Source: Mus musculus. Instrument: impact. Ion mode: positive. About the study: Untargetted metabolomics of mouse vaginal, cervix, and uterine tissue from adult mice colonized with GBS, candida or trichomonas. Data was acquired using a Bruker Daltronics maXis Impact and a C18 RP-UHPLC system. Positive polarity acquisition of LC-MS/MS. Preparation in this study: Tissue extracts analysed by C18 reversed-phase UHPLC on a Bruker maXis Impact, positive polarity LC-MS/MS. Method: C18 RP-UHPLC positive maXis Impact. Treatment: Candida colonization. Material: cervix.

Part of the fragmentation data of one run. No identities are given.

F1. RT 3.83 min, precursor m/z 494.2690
89.0608 4.1%
133.0854 4.4%
144.0780 3.0%
385.0531 4.0%
491.2594 17.7%
491.7650 8.4%
492.2620 4.5%
494.2714 100.0%

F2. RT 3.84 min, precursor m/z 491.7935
89.0604 100.0%
102.0915 81.1%
133.0863 59.1%
367.0388 36.1%
385.0554 64.3%
489.3304 33.5%

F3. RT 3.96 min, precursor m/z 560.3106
86.0944 3.4%
89.0611 5.2%
133.0898 4.1%
557.3032 5.1%
557.8088 3.9%
558.2863 3.7%
560.3107 100.0%

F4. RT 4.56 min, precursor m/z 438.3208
123.1130 4.3%
195.1394 9.7%
202.1093 3.9%
298.2024 42.8%
299.2049 11.9%
338.2336 100.0%
339.2388 20.0%
438.3227 65.7%

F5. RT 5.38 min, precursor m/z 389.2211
297.4901 4.2%
389.2218 100.0%

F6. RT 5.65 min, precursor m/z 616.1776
413.9766 1.0%
475.9900 1.5%
477.9877 1.9%
498.1488 1.4%
540.0088 3.1%
555.1689 2.0%
556.1777 0.8%
557.1639 25.8%
558.0213 2.8%
558.1672 9.8%
559.1678 2.3%
601.1544 0.6%
614.1826 7.4%
616.1777 100.0%

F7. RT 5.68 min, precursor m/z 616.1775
498.1483 1.1%
499.1530 0.6%
540.0043 0.8%
543.1469 0.7%
555.1680 2.5%
556.1703 0.7%
557.1638 30.2%
558.1670 12.3%
559.1677 2.5%
614.1812 6.8%
616.1771 100.0%

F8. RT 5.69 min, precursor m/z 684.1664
437.1468 5.0%
437.1942 41.5%
438.1981 16.5%
498.1436 7.7%
521.1409 52.0%
522.1423 16.6%
523.1420 3.9%
539.1516 5.3%
540.1551 5.3%
551.1890 4.8%
579.1489 8.3%
592.1716 4.2%
593.1597 7.9%
594.1708 40.0%
595.1769 22.7%
596.1655 4.6%
612.1797 17.5%
613.1794 5.1%
638.1561 7.6%
639.1662 4.9%
654.1800 12.8%
656.1688 100.0%
657.1712 53.1%
658.1751 13.5%
681.9347 3.6%

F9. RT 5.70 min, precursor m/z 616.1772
498.1502 1.3%
555.1678 2.1%
556.1720 0.9%
557.1645 34.6%
558.1667 12.7%
559.1705 2.2%
614.1829 7.1%
616.1779 100.0%

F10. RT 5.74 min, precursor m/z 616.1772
498.1505 1.0%
555.1668 2.1%
556.1695 1.0%
557.1639 30.1%
558.1668 11.5%
559.1691 2.3%
614.1822 7.0%
616.1773 100.0%

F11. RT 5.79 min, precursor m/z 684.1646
437.1985 7.5%
498.1472 10.5%
499.1579 4.6%
500.1687 4.1%
519.1479 3.1%
521.1409 63.1%
522.1424 28.4%
523.1436 4.6%
535.1574 4.3%
539.1514 8.2%
540.1520 3.3%
550.1797 7.5%
579.1367 9.3%
593.1686 4.7%
594.1138 4.2%
594.1697 59.3%
595.1707 25.0%
596.1711 4.3%
612.1798 11.0%
613.1727 3.9%
638.1539 5.0%
639.1514 3.8%
654.1773 7.8%
656.0929 6.4%
656.1683 100.0%
657.1073 4.1%
657.1741 54.9%
658.1798 5.0%

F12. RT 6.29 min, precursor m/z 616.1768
104.1082 2.0%
125.9922 1.4%
393.9680 1.6%
413.9734 1.4%
437.2064 1.3%
455.9859 2.4%
475.9963 1.9%
477.9900 2.5%
498.1446 1.4%
540.0081 8.7%
555.1613 1.9%
556.1679 1.0%
557.1635 30.9%
558.0114 2.0%
558.1653 13.9%
559.1512 1.2%
559.1790 1.3%
572.1459 1.5%
614.1786 4.6%
616.1778 100.0%

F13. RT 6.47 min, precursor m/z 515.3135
86.0975 4.6%
104.1070 28.0%
146.9818 18.2%
184.0738 4.0%
313.2743 21.5%
314.2769 2.4%
459.2487 100.0%
460.2536 13.4%
478.2611 2.2%
478.3238 2.5%
515.3124 2.3%

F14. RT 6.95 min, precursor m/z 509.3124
184.0726 3.9%
339.2883 4.5%
507.2977 22.6%
509.3137 100.0%

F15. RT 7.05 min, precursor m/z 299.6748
86.0952 7.3%
104.1067 48.4%
112.9909 25.6%
118.9217 10.4%
125.0009 12.9%
131.0016 20.2%
136.9316 34.1%
139.0311 14.6%
149.0115 14.3%
154.9427 27.4%
162.9425 6.7%
172.9543 30.8%
180.9599 23.1%
184.0735 100.0%
185.0755 5.9%
190.9621 36.9%
198.9700 22.7%
210.9706 24.9%
216.9790 21.6%
217.9899 7.8%
228.9771 32.2%
240.1021 6.6%
244.0258 6.1%
246.9886 6.2%
254.9938 6.5%
258.0435 10.8%

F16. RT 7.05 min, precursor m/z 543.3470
86.0971 4.2%
104.1072 41.3%
105.1094 2.2%
146.9819 15.4%
184.0735 5.9%
341.3060 19.3%
342.3085 2.6%
443.2559 2.1%
477.2301 3.0%
487.2800 100.0%
488.2831 16.4%
495.2440 2.2%
506.3633 4.9%
543.3451 4.5%

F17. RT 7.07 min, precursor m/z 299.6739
86.0979 13.8%
104.1077 33.9%
112.9900 8.2%
118.9191 10.1%
124.9980 12.5%
131.0013 16.7%
136.9302 18.7%
139.0305 9.1%
149.0126 8.2%
154.9430 18.9%
162.9452 9.9%
167.0429 8.4%
172.9525 18.9%
180.9562 11.5%
184.0735 100.0%
190.9631 33.2%
198.9737 9.0%
210.9655 6.2%
216.9796 15.9%
228.9824 17.5%
244.0268 6.2%
246.9908 6.4%

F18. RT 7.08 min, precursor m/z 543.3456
86.0968 4.6%
104.1069 38.2%
146.9819 17.5%
184.0737 5.4%
341.3073 20.4%
461.2649 3.0%
477.2283 4.1%
487.2801 100.0%
488.2843 15.1%
495.2398 3.4%
506.3647 3.9%
524.3741 2.3%

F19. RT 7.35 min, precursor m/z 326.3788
186.2220 24.2%
326.3775 100.0%

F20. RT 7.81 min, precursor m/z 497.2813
184.0704 7.2%
322.3453 19.2%
323.3511 5.1%
340.3535 3.8%
441.2167 20.0%
442.2195 5.4%
497.2795 100.0%

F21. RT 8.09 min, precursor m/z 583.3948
184.0734 2.0%
395.3547 6.1%
396.3560 1.8%
519.2578 1.8%
580.3466 3.6%
580.8647 1.9%
581.3527 1.8%
583.3935 100.0%

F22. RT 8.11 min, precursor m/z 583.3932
395.3459 4.6%
396.3512 2.8%
583.3929 100.0%

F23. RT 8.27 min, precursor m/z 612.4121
184.0719 4.2%
255.2319 8.8%
283.2666 8.7%
557.1700 3.1%
610.4325 2.9%
612.4158 100.0%

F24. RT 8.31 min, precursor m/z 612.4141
255.2340 4.4%
283.2628 9.6%
301.2141 2.6%
340.2922 2.4%
447.2940 2.3%
557.1668 1.8%
610.4230 2.2%
612.4153 100.0%

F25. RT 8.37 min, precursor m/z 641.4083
134.0564 1.3%
184.0707 1.1%
255.1984 1.0%
255.2331 9.3%
256.2381 2.7%
283.2629 24.4%
284.2670 5.6%
285.2665 0.9%
301.2125 0.9%
311.2936 9.6%
312.2952 1.7%
638.3884 1.6%
639.3912 18.0%
641.4081 100.0%

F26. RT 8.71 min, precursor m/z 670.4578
175.1359 2.9%
184.0748 3.4%
226.9582 2.7%
283.2645 3.2%
284.2651 2.2%
311.2962 6.8%
622.0249 3.9%
667.4115 2.5%
668.6263 3.5%
670.4556 100.0%

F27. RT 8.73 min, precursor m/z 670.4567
184.0727 1.5%
283.2631 3.5%
311.2980 2.3%
505.3325 1.5%
622.0179 2.5%
667.4197 2.3%
668.4232 1.4%
668.6202 1.4%
670.4573 100.0%

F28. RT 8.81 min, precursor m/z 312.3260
88.0760 17.1%
312.3272 100.0%

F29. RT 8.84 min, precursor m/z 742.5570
124.9991 2.7%
146.9827 4.0%
164.0084 2.5%
184.0740 100.0%
185.0773 4.7%
535.5090 3.8%
601.5216 10.8%
602.5250 5.3%
603.5400 5.6%
605.5560 2.5%
681.4797 10.2%
682.4840 6.5%
703.4761 2.8%
740.5554 7.0%

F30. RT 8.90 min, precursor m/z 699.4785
135.1161 2.2%
158.9667 3.0%
184.0742 35.1%
226.9526 6.0%
266.2818 3.5%
279.2676 2.2%
311.2953 100.0%
312.2980 30.9%
313.2767 5.3%
339.2903 26.8%
340.2909 3.2%
364.2626 3.1%
696.6514 28.7%
697.6495 12.0%
699.4778 55.2%

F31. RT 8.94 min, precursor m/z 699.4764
184.0739 13.6%
226.9488 6.2%
279.2660 2.7%
311.2957 90.5%
312.2982 20.5%
313.2795 3.5%
313.2990 4.2%
329.2510 2.1%
337.2752 2.9%
339.2537 2.4%
339.2902 11.1%
340.2965 2.5%
364.2632 3.4%
561.5232 2.4%
664.9346 1.9%
696.4027 1.8%
696.6503 17.8%
697.4600 2.0%
697.6519 9.9%
699.4783 100.0%

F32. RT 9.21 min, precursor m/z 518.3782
249.0676 3.6%
305.1319 21.6%
306.1349 3.7%
361.1929 100.0%
362.1965 23.6%
363.1984 2.1%
417.2551 54.3%
418.2593 13.2%
451.3772 7.2%
473.3171 31.3%
474.3213 10.3%

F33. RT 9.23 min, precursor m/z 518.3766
249.0659 2.9%
305.1305 23.1%
306.1353 5.1%
361.1931 100.0%
362.1971 25.2%
363.2013 2.2%
417.2564 59.4%
418.2596 14.6%
451.3748 3.7%
473.3180 25.7%
474.3200 10.4%

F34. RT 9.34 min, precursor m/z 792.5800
86.0972 5.4%
95.0852 3.6%
109.1018 3.4%
125.0013 2.7%
146.9822 34.0%
164.0079 5.0%
164.9901 3.6%
184.0733 100.0%
185.0767 11.4%
267.2685 3.7%
341.3069 5.9%
587.5392 10.3%
588.5415 3.4%
603.5306 4.0%
604.5357 14.4%
605.5489 24.1%
606.5519 13.2%
609.5187 8.3%
610.5280 3.3%
649.5228 4.0%
651.5346 26.0%
652.5359 12.4%
653.5437 6.3%
655.5725 10.5%
656.5657 3.8%
723.5374 2.9%
731.5025 6.5%
732.4963 3.2%
733.5152 39.5%
734.5152 18.3%
735.4684 5.1%
735.5146 5.2%
757.5391 3.3%
782.5651 3.6%
790.5518 6.9%
792.5870 35.0%

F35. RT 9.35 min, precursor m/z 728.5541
81.0713 3.1%
95.0862 2.4%
97.1021 2.4%
104.1064 2.4%
109.1016 2.1%
121.1027 2.6%
135.1190 2.7%
146.9827 7.3%
184.0738 100.0%
185.0785 3.2%
247.2402 2.0%
307.2997 3.6%
337.2737 26.9%
338.2794 9.7%
339.2907 26.6%
340.2954 6.9%
388.2602 2.1%
390.2767 3.7%
392.2982 3.5%
545.4519 3.9%
585.5229 3.1%
587.5430 3.2%
589.5612 2.5%
666.4828 2.7%
669.4518 2.3%
725.4885 2.1%
725.8432 2.1%

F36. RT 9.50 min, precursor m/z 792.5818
86.0969 7.6%
97.0990 3.1%
124.9999 3.3%
146.9827 24.5%
164.0085 5.6%
184.0738 100.0%
185.0792 6.4%
226.9518 3.2%
267.2699 7.0%
339.2913 3.1%
341.3131 2.8%
587.5377 8.8%
588.5391 5.0%
603.5406 8.5%
604.5392 19.7%
605.5532 33.9%
606.5554 13.3%
607.5206 3.4%
609.5221 7.5%
628.5385 2.8%
649.5242 4.1%
650.5233 2.8%
651.5366 12.1%
652.5403 5.6%
653.5548 5.6%
655.5678 10.4%
656.5751 2.8%
731.5017 4.6%
733.5152 37.8%
734.5202 13.3%
735.5291 6.3%
756.5594 4.8%
782.5659 5.0%
789.6253 5.2%
790.5691 4.6%
792.5878 38.0%

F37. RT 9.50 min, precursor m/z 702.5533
95.0863 3.2%
158.9649 2.4%
184.0732 100.0%
185.0749 7.3%
223.0629 5.0%
224.0588 2.6%
225.0427 2.7%
226.9521 16.3%
279.2705 3.4%
285.0137 2.4%
286.0102 2.3%
299.0617 8.8%
300.0675 2.9%
313.2768 6.1%
337.2767 7.5%
338.2755 2.5%
339.2878 10.7%
340.2949 3.5%
355.0684 9.2%
356.0733 4.7%
357.0709 3.5%
359.0308 8.4%
360.0310 2.6%
364.2672 3.1%
371.0957 4.3%
563.5408 7.0%
564.5453 2.4%

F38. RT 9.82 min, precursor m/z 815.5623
86.0961 3.8%
90.9786 4.6%
104.1049 4.6%
146.9829 13.5%
184.0732 100.0%
185.0771 12.9%
186.0807 3.8%
207.9980 21.8%
216.9176 3.7%
226.9529 9.1%
243.9434 3.8%
341.3046 5.1%
627.5319 15.9%
628.5397 11.8%
629.5474 7.7%
811.5913 4.4%
812.5241 25.8%
813.5308 21.9%
815.5616 99.7%

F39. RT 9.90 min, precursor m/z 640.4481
90.9756 9.1%
216.9216 6.3%
226.9558 12.4%
255.2322 6.9%
283.2628 14.8%
311.2995 8.1%
640.4450 100.0%

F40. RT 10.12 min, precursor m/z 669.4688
90.9772 12.6%
158.9658 25.0%
226.9524 40.3%
265.9621 7.2%
283.2634 18.7%
284.2641 6.2%
311.2967 18.8%
312.2928 7.6%
622.0275 6.9%
666.6000 5.3%
669.4678 100.0%
